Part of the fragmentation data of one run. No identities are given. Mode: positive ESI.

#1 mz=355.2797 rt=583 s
# mz	Height
163.0787	100
179.1436	75
331.8401	95

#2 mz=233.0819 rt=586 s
# mz	Height
91.0481	26
233.0785	100

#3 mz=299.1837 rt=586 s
# mz	Height
97.0934	36
263.1295	18
297.1111	15
299.1831	100

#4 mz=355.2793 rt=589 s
# mz	Height
221.1152	11
222.0562	16
289.1801	10
295.0853	9
314.9804	9
353.2673	3
355.2823	100

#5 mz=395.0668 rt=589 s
# mz	Height
80.9476	23
205.1255	26
267.9992	34
336.9863	24
337.0957	100
338.0467	16
338.0774	18
338.1192	17
378.3231	19
393.2174	32

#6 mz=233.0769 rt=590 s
# mz	Height
189.9870	4
233.0807	100

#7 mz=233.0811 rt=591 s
# mz	Height
190.8599	100
190.9087	86

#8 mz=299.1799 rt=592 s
# mz	Height
196.8805	6
223.1367	15
263.0184	14
281.1501	14
283.1771	31
297.1589	11
299.1814	100

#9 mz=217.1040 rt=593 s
# mz	Height
90.9774	14
100.0792	21
217.1042	100

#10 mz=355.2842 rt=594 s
# mz	Height
221.0695	13
222.0427	13
240.0592	11
355.2867	100

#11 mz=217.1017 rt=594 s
# mz	Height
80.9510	26
153.0640	27
156.1469	9
217.1009	100

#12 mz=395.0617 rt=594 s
# mz	Height
107.9686	9
172.0283	5
226.9597	6
247.1255	9
249.1565	7
337.1046	100
338.0851	11
339.1117	6
340.1070	17
377.3340	7

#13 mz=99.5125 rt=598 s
# mz	Height
83.9977	100
92.0076	69
97.0133	84
97.9527	49

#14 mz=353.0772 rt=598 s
# mz	Height
128.9569	27
176.9351	29
186.9969	26
190.8716	16
197.0632	14
199.0121	16
230.1435	100
254.1332	16
296.8112	30
329.1491	24

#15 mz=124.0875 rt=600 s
# mz	Height
84.9489	17
84.9603	22
102.9745	12
108.9573	8
110.9386	10
113.9623	20
114.9195	7
115.9585	12
116.9740	17
124.0887	100

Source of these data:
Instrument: maXis
Study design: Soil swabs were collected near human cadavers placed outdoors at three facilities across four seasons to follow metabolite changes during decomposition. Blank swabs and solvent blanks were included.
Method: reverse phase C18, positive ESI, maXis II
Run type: blank
Study: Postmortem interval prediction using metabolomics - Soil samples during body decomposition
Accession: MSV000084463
